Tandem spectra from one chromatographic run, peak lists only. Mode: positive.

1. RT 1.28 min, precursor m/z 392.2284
[97.0856,212]
[99.0548,316]
[101.0508,91]
[113.0535,311]
[115.0612,140]
[123.1279,193]
[127.0702,81]
[131.1221,82]
[139.1473,95]
[141.0710,95]
[149.1048,181]
[157.1948,234]
[167.0497,84]
[169.2135,106]
[171.1140,81]
[262.0342,101]
[279.3079,70]
[280.2172,127]
[325.2433,65]
[329.2901,175]
[332.2784,135]
[341.2163,151]
[346.2578,72]
[347.2382,76]
[357.1772,382]
[373.2817,117]
[374.2764,521]
[375.1914,999]

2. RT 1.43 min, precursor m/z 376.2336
[97.0501,128]
[99.0472,386]
[109.1491,73]
[111.0548,77]
[113.0059,110]
[115.1355,56]
[125.0864,38]
[127.1443,60]
[141.0716,53]
[155.0462,31]
[157.0892,512]
[169.1715,82]
[171.1101,32]
[183.1002,34]
[246.3073,64]
[299.1537,118]
[301.0771,72]
[313.2921,79]
[316.3140,37]
[325.2726,48]
[331.2172,56]
[341.0931,410]
[357.3633,44]
[358.3897,195]
[359.1772,999]

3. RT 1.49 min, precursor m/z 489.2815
[227.1925,72]
[245.1205,108]
[255.0712,131]
[269.2792,140]
[271.1746,68]
[299.1977,70]
[335.3740,111]
[347.1638,74]
[357.1139,68]
[359.2288,142]
[369.1731,94]
[387.2917,74]
[390.9303,152]
[401.2182,170]
[411.3745,76]
[412.3024,82]
[427.1879,84]
[429.3327,251]
[431.2712,221]
[443.2787,85]
[444.4174,66]
[453.3963,102]
[454.2568,258]
[470.3376,75]
[471.2931,999]
[472.3093,849]
[478.0831,66]
[480.8320,683]

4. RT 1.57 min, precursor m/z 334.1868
[97.1163,233]
[99.0350,204]
[101.1103,382]
[113.0930,217]
[115.1423,227]
[121.1257,54]
[123.1486,103]
[125.0630,76]
[127.1240,74]
[131.0826,85]
[139.1338,61]
[141.0438,69]
[147.1925,59]
[149.1063,151]
[157.1367,214]
[167.1095,144]
[169.0973,256]
[171.2222,218]
[199.1758,63]
[204.1138,85]
[215.2107,144]
[257.2090,72]
[271.1487,63]
[283.1128,77]
[289.2339,62]
[299.2973,162]
[316.3014,208]
[317.2284,999]

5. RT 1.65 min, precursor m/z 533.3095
[211.1010,73]
[255.0839,128]
[319.3839,85]
[329.2023,84]
[343.1980,89]
[347.1538,81]
[402.2834,72]
[403.2428,303]
[419.2051,117]
[433.2051,179]
[435.1742,180]
[445.3307,199]
[456.3566,75]
[457.2991,76]
[459.2906,97]
[469.4305,71]
[471.4705,107]
[473.2462,377]
[475.3150,133]
[487.2916,94]
[488.3913,102]
[489.2209,88]
[497.7151,134]
[498.3466,235]
[515.3555,999]
[516.2568,608]
[524.9226,899]
[527.3979,86]

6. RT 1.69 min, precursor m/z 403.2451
[123.1603,98]
[179.1176,73]
[181.1504,84]
[201.1598,68]
[255.2653,106]
[269.1716,67]
[271.1059,101]
[283.2136,440]
[284.3073,137]
[305.1293,98]
[315.2316,59]
[325.6660,69]
[329.1007,350]
[339.2851,61]
[340.3609,64]
[343.0914,214]
[345.2370,136]
[357.3318,101]
[358.3004,136]
[359.2730,68]
[361.3360,81]
[366.3382,63]
[367.2843,110]
[368.2816,189]
[375.3378,63]
[384.2702,167]
[385.2435,999]
[386.2245,983]

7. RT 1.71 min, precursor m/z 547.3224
[123.1410,64]
[239.2702,69]
[255.1991,61]
[281.3120,77]
[286.1603,62]
[343.3090,123]
[357.2768,95]
[377.2021,74]
[417.3138,299]
[427.2927,115]
[431.3411,70]
[443.3603,77]
[445.3004,71]
[447.3141,83]
[449.1456,168]
[459.3412,276]
[470.2706,139]
[484.4163,71]
[487.2125,381]
[489.3919,262]
[494.3945,80]
[501.3246,110]
[503.3761,141]
[511.4574,160]
[512.4203,350]
[528.5218,411]
[529.4213,999]
[530.4156,724]

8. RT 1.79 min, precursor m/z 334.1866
[97.1267,400]
[99.1386,262]
[101.0693,187]
[109.1022,151]
[111.1289,121]
[113.1032,164]
[115.1161,250]
[123.1383,153]
[125.1145,61]
[139.0364,84]
[141.0903,88]
[149.0743,147]
[155.1208,78]
[157.1652,187]
[167.0169,209]
[169.1008,277]
[171.1142,349]
[187.1439,65]
[199.0890,61]
[215.2003,62]
[257.1054,78]
[274.2070,77]
[281.2410,56]
[289.1941,53]
[297.9867,48]
[299.2021,160]
[316.1741,489]
[317.1335,999]

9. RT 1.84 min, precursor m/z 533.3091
[255.0200,86]
[289.2558,80]
[313.2350,86]
[329.0852,85]
[343.2473,144]
[345.2384,82]
[347.2078,105]
[401.2020,86]
[403.3698,218]
[413.2194,118]
[419.2244,101]
[433.2981,100]
[435.0523,185]
[445.2868,166]
[455.3800,81]
[456.2758,99]
[457.4461,92]
[473.2578,330]
[475.3185,260]
[487.3243,94]
[489.2517,96]
[497.4753,162]
[498.4110,270]
[515.1794,999]
[516.2125,493]
[521.7908,162]
[524.8324,452]
[525.4605,78]

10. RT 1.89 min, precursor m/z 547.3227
[245.1453,101]
[285.1899,114]
[303.2308,108]
[327.2000,101]
[329.2755,99]
[347.1833,107]
[357.1458,120]
[371.2872,132]
[374.2422,242]
[417.2148,724]
[426.2733,106]
[427.3193,132]
[449.0677,322]
[459.1970,208]
[470.4399,196]
[471.3090,101]
[473.1615,171]
[485.3366,172]
[487.2018,405]
[489.3130,325]
[501.3796,144]
[503.3111,239]
[511.3199,200]
[512.3345,372]
[528.6004,670]
[529.4785,999]
[530.2679,849]
[538.8304,167]

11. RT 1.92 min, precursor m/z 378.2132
[85.1031,56]
[99.1256,506]
[100.9893,136]
[109.0526,83]
[111.1508,182]
[113.0558,200]
[115.0313,337]
[138.9029,96]
[141.1193,152]
[142.1646,58]
[151.1793,57]
[155.1559,52]
[157.0527,478]
[159.1588,55]
[203.2087,62]
[215.1067,75]
[231.0546,96]
[248.1778,288]
[301.2025,64]
[315.1271,84]
[318.2027,119]
[327.2404,56]
[332.3016,79]
[333.2238,64]
[343.2956,176]
[350.1968,60]
[360.0959,538]
[361.1579,999]

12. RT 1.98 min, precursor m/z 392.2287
[97.0582,165]
[99.0707,295]
[101.1295,89]
[109.1349,80]
[111.0637,140]
[113.0769,324]
[115.1334,130]
[125.0951,71]
[127.1362,76]
[141.0966,84]
[149.0044,124]
[150.1206,75]
[157.1014,346]
[167.1678,77]
[169.1393,92]
[171.1116,69]
[262.1910,148]
[280.1926,129]
[315.2578,94]
[317.1763,88]
[329.2761,166]
[332.2644,134]
[334.2967,75]
[341.2682,100]
[357.3005,373]
[373.4296,148]
[374.3008,693]
[375.2133,999]

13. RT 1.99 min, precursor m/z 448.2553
[99.0769,155]
[101.1208,48]
[109.0486,98]
[111.1432,78]
[113.0438,94]
[115.1184,143]
[123.0829,150]
[131.0694,48]
[137.1465,54]
[139.0930,57]
[141.1420,100]
[153.1883,68]
[155.1054,71]
[157.1610,171]
[169.1130,282]
[171.1194,53]
[187.1691,71]
[204.1847,122]
[301.2265,55]
[318.2535,319]
[371.3230,161]
[385.3231,119]
[388.3058,49]
[397.1925,69]
[403.3321,130]
[413.2583,414]
[430.3655,258]
[431.3041,999]

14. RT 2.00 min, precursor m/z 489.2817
[123.0759,115]
[211.0887,69]
[229.1948,72]
[255.1715,85]
[265.1860,69]
[268.9361,58]
[271.1978,68]
[285.2082,56]
[305.1480,70]
[331.2953,60]
[359.2967,211]
[369.1949,69]
[371.1950,61]
[384.2035,64]
[387.2273,58]
[391.1902,79]
[401.3367,173]
[412.4637,135]
[413.3727,96]
[429.2986,169]
[431.2637,151]
[444.4485,95]
[445.3503,88]
[453.2921,121]
[454.2975,291]
[471.3347,999]
[472.2750,912]
[480.9095,460]

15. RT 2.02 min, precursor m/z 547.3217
[153.1280,91]
[193.1685,103]
[209.0842,95]
[229.1890,99]
[329.3003,96]
[341.3002,85]
[359.2442,86]
[360.9825,150]
[362.2213,122]
[375.1724,89]
[389.3413,104]
[417.3078,420]
[433.2181,96]
[449.1978,175]
[459.3161,158]
[471.3660,88]
[485.3279,109]
[487.2910,366]
[489.4504,172]
[501.3638,86]
[503.4463,138]
[511.2712,100]
[512.3370,385]
[528.4901,417]
[529.3603,999]
[530.3422,706]
[538.6014,123]
[547.3228,544]

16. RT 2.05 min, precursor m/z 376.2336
[97.0202,133]
[99.0300,413]
[101.0779,67]
[109.1439,43]
[111.0913,62]
[113.1393,99]
[115.1037,59]
[123.1040,78]
[125.0916,61]
[127.1086,54]
[139.1295,46]
[141.0898,46]
[153.1380,43]
[155.0948,34]
[157.0421,522]
[169.0395,98]
[171.1601,49]
[215.1424,44]
[229.2715,32]
[246.2142,72]
[299.2393,60]
[313.2648,122]
[331.2531,70]
[340.3742,42]
[341.1629,402]
[358.3102,219]
[359.1752,999]

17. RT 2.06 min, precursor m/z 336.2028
[97.0605,161]
[99.1114,130]
[101.0420,161]
[113.1003,79]
[115.1428,115]
[123.1435,283]
[131.0743,83]
[137.1396,107]
[141.0785,62]
[151.1859,83]
[169.1677,91]
[206.0431,73]
[216.1179,80]
[222.2235,80]
[227.2784,62]
[243.2354,66]
[248.2099,78]
[273.2714,73]
[276.1149,108]
[277.2172,64]
[285.2660,110]
[290.2960,76]
[294.1976,112]
[300.1250,115]
[301.2112,219]
[308.0735,98]
[318.1265,999]
[319.2648,635]

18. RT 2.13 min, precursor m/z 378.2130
[95.0661,119]
[97.0642,304]
[99.0230,651]
[109.0821,121]
[113.0696,265]
[115.0499,324]
[123.0950,230]
[125.1491,78]
[127.1430,82]
[137.1335,78]
[141.0780,309]
[155.1013,131]
[157.1292,532]
[159.1223,92]
[171.0496,75]
[181.1093,81]
[231.1921,123]
[248.1647,258]
[280.1426,72]
[315.2437,73]
[318.1403,198]
[331.2395,73]
[333.1598,83]
[342.2311,115]
[343.0970,284]
[359.3385,114]
[360.2759,592]
[361.1413,999]

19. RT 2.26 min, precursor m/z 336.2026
[95.0670,87]
[99.0856,140]
[111.0254,55]
[113.1159,85]
[115.0667,170]
[121.1617,54]
[123.0972,114]
[125.0825,58]
[131.0788,68]
[138.0707,85]
[155.1655,59]
[157.1602,64]
[169.0960,50]
[207.1824,52]
[222.1239,50]
[269.3188,50]
[276.1891,103]
[277.1432,67]
[278.1919,78]
[282.1704,42]
[290.1217,144]
[291.1488,43]
[292.2785,54]
[294.1532,64]
[300.2208,184]
[301.2358,155]
[318.2332,999]
[319.2388,428]

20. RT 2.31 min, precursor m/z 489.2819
[123.0462,57]
[195.1627,60]
[235.1692,60]
[255.1341,85]
[269.1993,91]
[283.1976,65]
[297.0366,66]
[327.1759,58]
[329.2470,63]
[357.1442,60]
[359.2894,166]
[401.2315,138]
[412.3147,88]
[415.2320,72]
[425.3259,59]
[426.3345,82]
[429.3244,173]
[430.6514,63]
[431.3728,74]
[443.3052,157]
[444.2955,105]
[445.3070,103]
[447.1175,57]
[453.3094,110]
[454.2740,175]
[471.2863,999]
[472.2506,674]
[480.7698,645]

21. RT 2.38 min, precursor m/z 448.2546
[97.0842,106]
[99.0778,155]
[101.0874,79]
[109.0100,145]
[111.0586,90]
[113.0003,145]
[115.0964,147]
[123.0674,179]
[125.0611,87]
[126.9682,78]
[139.1052,52]
[141.0688,63]
[157.0379,123]
[165.0640,70]
[169.0542,249]
[187.1360,56]
[204.1600,110]
[301.1068,58]
[318.0921,328]
[371.1985,119]
[385.2166,104]
[397.2652,67]
[401.2390,54]
[403.1890,91]
[413.1946,377]
[429.1087,86]
[430.2635,299]
[431.1984,999]

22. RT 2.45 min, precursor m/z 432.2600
[99.0648,49]
[111.1513,43]
[113.0530,54]
[123.1423,49]
[157.0428,39]
[302.2560,56]
[355.2847,57]
[369.3203,33]
[381.2994,66]
[387.2599,37]
[397.2348,133]
[413.4095,50]
[415.2730,999]

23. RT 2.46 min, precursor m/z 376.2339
[97.0389,158]
[99.0130,445]
[101.1176,54]
[109.1252,66]
[111.0994,62]
[113.0475,111]
[115.0245,110]
[123.0607,100]
[125.1311,75]
[127.0260,35]
[137.1142,38]
[139.0785,39]
[141.0373,85]
[157.0421,593]
[169.0472,87]
[171.1168,43]
[215.0760,35]
[299.1624,54]
[301.2200,55]
[313.1678,35]
[316.1802,59]
[331.1663,44]
[341.0534,435]
[357.2468,48]
[358.3320,277]
[359.1561,999]

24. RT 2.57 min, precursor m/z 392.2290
[97.0278,184]
[99.1044,249]
[101.1214,65]
[111.0115,156]
[115.1067,149]
[123.0381,148]
[125.0737,98]
[139.1454,78]
[148.9484,190]
[150.1259,96]
[155.0609,78]
[156.9967,369]
[169.0258,86]
[170.9845,76]
[187.2355,72]
[262.1812,88]
[279.2718,105]
[280.2878,117]
[303.2189,64]
[329.1035,134]
[332.2112,111]
[341.1259,99]
[350.9538,96]
[356.6955,112]
[357.3256,353]
[373.3000,123]
[374.3162,709]
[375.1579,999]

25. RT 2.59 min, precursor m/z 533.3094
[123.0700,120]
[137.1085,131]
[251.0070,136]
[255.1859,144]
[321.2071,134]
[329.2312,119]
[343.0547,279]
[347.1809,157]
[401.0932,181]
[403.1202,650]
[417.2508,124]
[419.3242,179]
[433.2120,137]
[435.1754,115]
[445.2789,306]
[451.1577,268]
[459.2729,189]
[473.2271,999]
[475.2384,416]
[487.3483,141]
[489.2699,314]
[497.2469,150]
[498.2425,405]
[514.5987,160]
[515.4601,962]
[516.3923,793]
[521.8742,191]
[524.8002,937]

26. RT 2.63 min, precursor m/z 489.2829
[123.1095,109]
[211.1553,63]
[212.9311,54]
[255.1651,73]
[269.2273,60]
[283.1814,73]
[351.2086,51]
[357.3754,86]
[359.1466,181]
[373.2109,60]
[375.1764,74]
[385.2846,59]
[389.2688,63]
[401.2317,131]
[407.2765,158]
[412.3087,71]
[415.2026,69]
[426.3311,62]
[429.2530,330]
[431.1509,166]
[445.1956,107]
[453.3927,63]
[454.3138,136]
[457.2889,53]
[471.2593,999]
[472.2933,640]
[478.1070,60]
[480.8179,747]

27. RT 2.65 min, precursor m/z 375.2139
[175.1284,57]
[187.2273,53]
[189.0971,53]
[205.1865,110]
[217.1795,52]
[245.0729,82]
[247.1157,54]
[255.1529,71]
[273.2320,62]
[275.2104,58]
[277.0213,73]
[287.1776,57]
[293.1749,137]
[297.3628,64]
[298.1580,95]
[301.2235,110]
[315.2335,292]
[317.2577,97]
[319.2950,55]
[329.1985,184]
[330.2190,75]
[331.2305,235]
[332.9386,122]
[339.2193,142]
[340.1568,161]
[343.1707,63]
[357.3158,999]
[358.3228,552]

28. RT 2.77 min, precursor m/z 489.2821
[123.1305,84]
[209.2232,74]
[255.1403,114]
[270.1047,87]
[283.1956,83]
[285.1769,91]
[297.2829,91]
[329.0718,139]
[339.1345,97]
[359.2166,150]
[375.1584,79]
[391.1014,104]
[401.1051,182]
[407.2321,96]
[413.3445,74]
[415.2436,125]
[426.7070,81]
[429.1433,254]
[431.2438,146]
[443.3210,151]
[444.4373,126]
[445.2884,144]
[453.3445,172]
[454.3911,183]
[471.1971,983]
[472.2636,779]
[478.0737,120]
[480.8315,999]

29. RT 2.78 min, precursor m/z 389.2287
[101.9414,627]
[113.0595,976]
[123.0821,762]
[164.9305,850]
[208.0595,638]
[217.1053,707]
[324.7709,567]
[345.1774,653]
[371.1279,819]
[371.1865,999]
[371.2951,602]

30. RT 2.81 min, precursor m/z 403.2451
[195.0704,53]
[197.1748,97]
[211.0113,61]
[213.1421,56]
[255.1113,142]
[269.2395,56]
[271.1720,133]
[273.1253,78]
[283.3105,214]
[284.3288,64]
[285.1671,64]
[289.2378,58]
[305.2300,83]
[321.1340,106]
[326.2569,65]
[329.1680,241]
[339.1839,62]
[340.2985,49]
[343.1556,206]
[345.1270,210]
[357.2885,96]
[358.1891,108]
[359.1511,85]
[361.3126,81]
[367.2246,102]
[368.2164,118]
[385.1815,999]
[386.2513,573]

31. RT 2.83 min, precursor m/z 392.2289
[95.0579,72]
[97.1268,208]
[99.0460,300]
[111.0460,145]
[113.0523,317]
[115.0359,92]
[123.0145,146]
[125.0818,76]
[127.0307,86]
[137.1449,67]
[141.1187,72]
[149.0691,140]
[157.0224,206]
[167.0627,71]
[169.1180,81]
[171.0786,112]
[279.2040,79]
[280.2680,67]
[315.3018,76]
[329.2177,182]
[332.1914,131]
[341.1180,80]
[346.3322,91]
[347.2682,89]
[357.1410,358]
[373.3518,119]
[374.2623,521]
[375.1562,999]

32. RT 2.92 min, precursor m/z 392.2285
[97.0276,145]
[99.1017,209]
[101.0952,107]
[109.1139,73]
[111.0134,75]
[113.0467,251]
[115.0389,168]
[123.1491,120]
[127.0986,92]
[131.1241,68]
[149.0941,124]
[157.1525,182]
[167.0721,60]
[169.0940,96]
[171.1178,52]
[181.1520,69]
[187.0898,64]
[262.1681,101]
[280.1963,73]
[315.1620,78]
[329.1982,117]
[341.1927,89]
[347.1942,65]
[356.1924,70]
[357.2380,335]
[373.4110,99]
[374.2746,475]
[375.1267,999]

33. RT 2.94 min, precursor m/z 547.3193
[123.1295,72]
[229.1975,101]
[237.2101,73]
[245.0865,96]
[277.1101,72]
[303.2182,93]
[329.1513,72]
[355.3078,82]
[361.1104,143]
[405.2306,94]
[416.3396,95]
[417.2286,507]
[427.2783,152]
[433.1343,80]
[449.0736,226]
[453.2943,75]
[459.3778,209]
[471.3360,96]
[483.2365,122]
[484.2129,108]
[487.1823,358]
[489.2736,272]
[503.2929,159]
[511.2038,76]
[512.3044,289]
[528.5706,330]
[529.3519,999]
[530.2950,595]

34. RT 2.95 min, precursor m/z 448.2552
[97.0749,88]
[99.0357,123]
[101.0832,65]
[109.1385,107]
[111.1170,67]
[113.0229,89]
[115.0552,128]
[123.1415,109]
[125.1439,61]
[139.0829,51]
[141.1208,87]
[157.1584,98]
[169.0572,278]
[179.0458,58]
[187.1484,75]
[204.0765,77]
[301.1529,71]
[318.2358,235]
[371.2226,148]
[381.3123,53]
[385.2596,111]
[388.3779,50]
[397.2773,51]
[403.3434,105]
[413.1469,432]
[429.3570,90]
[430.2891,288]
[431.2808,999]

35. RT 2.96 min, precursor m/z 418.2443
[123.1321,68]
[127.1401,134]
[153.0726,55]
[157.1133,66]
[193.1877,57]
[197.1117,80]
[237.0837,62]
[275.1983,181]
[289.2352,87]
[293.1025,83]
[305.2836,58]
[313.1611,67]
[319.2254,98]
[331.1365,87]
[342.2274,80]
[345.1956,86]
[356.2070,77]
[359.2045,197]
[361.2103,88]
[373.2551,140]
[374.3050,90]
[375.2640,84]
[377.2679,68]
[383.2705,167]
[384.2290,163]
[391.2877,70]
[401.2570,999]
[402.1992,773]

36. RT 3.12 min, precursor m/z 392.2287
[99.0839,199]
[101.1113,108]
[109.0875,76]
[110.9758,108]
[113.0440,261]
[115.0904,107]
[123.0899,155]
[127.1027,90]
[141.1267,86]
[149.0994,101]
[157.1291,250]
[167.1165,64]
[169.1575,62]
[170.9113,106]
[262.2329,105]
[279.3039,68]
[280.2227,102]
[301.1247,58]
[325.2568,64]
[329.1003,156]
[332.1527,91]
[341.2401,66]
[347.1838,77]
[356.2016,77]
[357.1709,334]
[373.2078,134]
[374.2296,531]
[375.1538,999]

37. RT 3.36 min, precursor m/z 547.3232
[245.1853,69]
[283.2653,58]
[311.3038,59]
[325.1710,60]
[343.3104,58]
[391.3514,66]
[403.2754,86]
[415.2703,92]
[416.4573,59]
[417.2960,367]
[419.0178,59]
[427.2769,107]
[433.3120,73]
[443.1871,72]
[447.3237,84]
[449.1895,215]
[459.1792,202]
[470.4437,87]
[471.3415,104]
[473.3321,81]
[487.2355,251]
[489.3486,147]
[503.3801,99]
[511.3594,135]
[512.3539,322]
[528.6470,349]
[529.4933,999]
[530.3234,503]

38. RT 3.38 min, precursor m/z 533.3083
[123.1382,75]
[255.1013,81]
[269.2726,67]
[345.2368,71]
[359.1208,75]
[375.3250,69]
[387.1528,67]
[403.2184,218]
[405.2655,74]
[429.4204,66]
[433.2574,87]
[435.0592,142]
[445.2910,161]
[471.4610,86]
[473.2006,361]
[474.4662,67]
[475.3646,171]
[480.0764,66]
[487.2698,91]
[489.1048,202]
[497.3693,112]
[498.3228,192]
[501.3159,82]
[515.2505,999]
[516.3271,559]
[522.0875,88]
[524.8336,639]
[525.4591,138]

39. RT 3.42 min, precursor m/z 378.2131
[95.1239,123]
[97.0576,513]
[99.1048,727]
[101.1192,285]
[109.1336,232]
[111.1358,150]
[113.0925,377]
[115.1440,468]
[123.0905,309]
[131.1256,128]
[137.1700,145]
[139.1615,167]
[141.0973,300]
[142.1364,203]
[142.9894,169]
[157.1449,433]
[169.0997,113]
[231.1699,176]
[248.1758,374]
[301.2715,117]
[311.2898,116]
[318.2242,290]
[327.1829,146]
[342.2545,190]
[343.2173,494]
[359.3367,163]
[360.1982,865]
[361.1368,999]

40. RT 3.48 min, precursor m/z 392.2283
[97.1116,144]
[99.0113,310]
[101.0831,82]
[109.1228,86]
[111.1347,98]
[113.0053,341]
[123.1431,112]
[125.0511,83]
[127.1047,97]
[131.0958,59]
[149.0387,107]
[157.0350,299]
[167.1261,68]
[169.0842,97]
[171.0847,77]
[262.2081,104]
[280.1471,91]
[301.0565,54]
[315.1341,74]
[329.2448,119]
[332.2982,77]
[334.2646,63]
[341.1585,114]
[356.4266,69]
[357.1790,467]
[373.2339,120]
[374.3674,642]
[375.2843,999]

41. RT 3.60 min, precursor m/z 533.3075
[255.1742,84]
[271.1241,121]
[289.1066,94]
[329.2308,119]
[343.2173,169]
[347.3018,102]
[403.2748,426]
[413.2597,177]
[419.2711,89]
[431.2770,111]
[435.1284,143]
[443.3551,95]
[445.3033,244]
[457.3412,151]
[459.2925,155]
[471.1902,100]
[473.2558,544]
[475.2299,258]
[487.5178,83]
[489.3038,145]
[497.5539,158]
[498.2875,326]
[514.6207,335]
[515.3689,863]
[516.3317,999]
[521.8365,177]
[524.8037,738]
[525.5704,86]

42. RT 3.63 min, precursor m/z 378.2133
[99.0598,850]
[101.1193,227]
[109.1092,132]
[111.1302,260]
[113.0455,215]
[115.1182,460]
[123.0711,274]
[129.1486,91]
[137.1089,75]
[139.0640,126]
[141.1767,286]
[142.1505,96]
[155.1727,94]
[157.0851,531]
[159.0972,192]
[173.1847,76]
[203.1537,83]
[215.2247,88]
[231.0353,82]
[248.2219,285]
[290.3060,90]
[301.3176,87]
[318.1824,276]
[320.2162,82]
[343.0861,412]
[359.4016,168]
[360.3789,999]
[361.2069,944]

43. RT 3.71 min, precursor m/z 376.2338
[97.1309,132]
[99.0095,374]
[101.1200,43]
[109.1230,40]
[111.1198,66]
[113.0153,92]
[115.0553,65]
[123.1087,64]
[125.1134,32]
[126.9749,31]
[141.0487,60]
[153.1159,45]
[157.0085,571]
[168.9732,104]
[211.1540,32]
[246.1131,50]
[271.2168,30]
[299.2249,88]
[300.9582,42]
[313.2232,70]
[316.2451,53]
[331.2648,59]
[341.2575,402]
[358.2520,260]
[359.1380,999]

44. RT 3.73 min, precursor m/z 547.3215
[209.1623,80]
[267.0666,78]
[269.1324,103]
[283.2715,103]
[343.2777,103]
[373.3812,91]
[385.3987,91]
[405.3153,82]
[417.2756,428]
[443.2785,79]
[445.3864,90]
[449.3117,108]
[453.3706,84]
[459.2813,152]
[470.3287,151]
[471.3217,115]
[472.2755,91]
[487.1341,413]
[488.3826,85]
[489.3711,188]
[501.5649,81]
[503.3458,173]
[511.2602,222]
[512.3523,380]
[528.7139,415]
[529.4370,999]
[530.3110,784]
[538.3420,124]

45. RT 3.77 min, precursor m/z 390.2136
[97.0774,71]
[99.0985,95]
[109.1372,37]
[113.0751,55]
[115.1387,42]
[123.0884,74]
[125.1355,35]
[139.1639,41]
[141.1614,44]
[155.0959,32]
[157.1215,94]
[169.1282,98]
[185.1714,32]
[199.1725,36]
[227.2307,32]
[260.2124,49]
[295.0857,38]
[313.2177,92]
[315.2141,48]
[327.2289,107]
[330.2607,107]
[339.2169,70]
[345.2478,103]
[355.1630,250]
[372.4537,253]
[373.2090,999]

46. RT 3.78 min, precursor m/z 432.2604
[123.1068,52]
[177.1177,43]
[209.1140,51]
[263.2279,43]
[265.2503,50]
[289.1528,43]
[303.1288,65]
[305.1523,40]
[319.1165,50]
[321.0164,63]
[322.9706,40]
[329.2800,47]
[333.2786,43]
[335.1862,51]
[345.2209,100]
[357.2443,73]
[370.1424,62]
[373.2427,141]
[375.2518,54]
[382.3176,79]
[386.7118,44]
[387.4682,100]
[388.3075,52]
[389.2480,81]
[397.1967,128]
[398.2674,209]
[415.2304,994]
[416.2211,999]

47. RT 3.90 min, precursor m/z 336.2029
[95.0762,83]
[99.1238,104]
[101.0693,194]
[109.0719,125]
[113.0264,136]
[115.0577,166]
[123.0536,286]
[130.9875,143]
[138.1470,85]
[152.1602,62]
[157.1765,101]
[164.1598,69]
[169.1620,65]
[204.2307,70]
[215.1551,57]
[236.2265,74]
[262.1896,67]
[273.2136,73]
[276.0167,258]
[278.2586,113]
[285.2016,179]
[290.2336,110]
[291.2014,95]
[294.2804,78]
[301.2376,76]
[317.7126,59]
[318.3321,999]
[319.2310,644]

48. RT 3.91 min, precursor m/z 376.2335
[99.0507,330]
[109.1468,33]
[111.0379,63]
[113.0318,68]
[115.0420,58]
[123.0455,63]
[125.0516,40]
[141.0952,37]
[157.0284,458]
[169.0588,69]
[171.1408,37]
[228.9995,31]
[299.1322,61]
[301.2148,33]
[313.2352,57]
[316.0657,45]
[325.2375,37]
[331.2726,51]
[341.1557,425]
[357.3639,51]
[358.3617,175]
[359.1906,999]

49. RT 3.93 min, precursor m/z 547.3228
[269.2232,85]
[287.2762,98]
[327.2162,92]
[331.3278,98]
[341.3004,117]
[343.2084,91]
[345.1768,95]
[361.3322,87]
[373.2332,90]
[417.3477,621]
[427.2814,116]
[435.3795,81]
[443.4600,88]
[449.2297,156]
[459.3991,189]
[470.4485,109]
[471.4081,104]
[473.3351,153]
[485.4070,136]
[487.3622,380]
[489.3972,266]
[501.4416,126]
[503.2255,376]
[511.4047,217]
[512.2762,417]
[528.7225,492]
[529.4707,999]
[530.4246,847]

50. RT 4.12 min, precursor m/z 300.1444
[199.1844,45]
[223.1715,45]
[225.0875,34]
[236.1992,30]
[237.1483,50]
[240.1348,56]
[254.1698,91]
[264.1440,39]
[265.0824,68]
[282.1342,335]
[283.1133,999]

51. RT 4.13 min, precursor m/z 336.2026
[99.1269,88]
[111.0843,46]
[113.0582,57]
[115.1069,164]
[121.1330,45]
[123.1197,137]
[131.1326,82]
[164.2064,52]
[177.2044,45]
[178.2016,45]
[185.0914,53]
[218.0592,79]
[221.9351,92]
[234.0287,67]
[236.2015,80]
[248.2046,142]
[273.2072,71]
[274.2794,77]
[276.2852,94]
[277.2353,53]
[285.2270,58]
[290.2627,79]
[291.3160,58]
[292.1687,63]
[300.9185,373]
[308.3100,51]
[318.2185,999]
[319.1861,553]

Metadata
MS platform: LTQ Velos ETD
This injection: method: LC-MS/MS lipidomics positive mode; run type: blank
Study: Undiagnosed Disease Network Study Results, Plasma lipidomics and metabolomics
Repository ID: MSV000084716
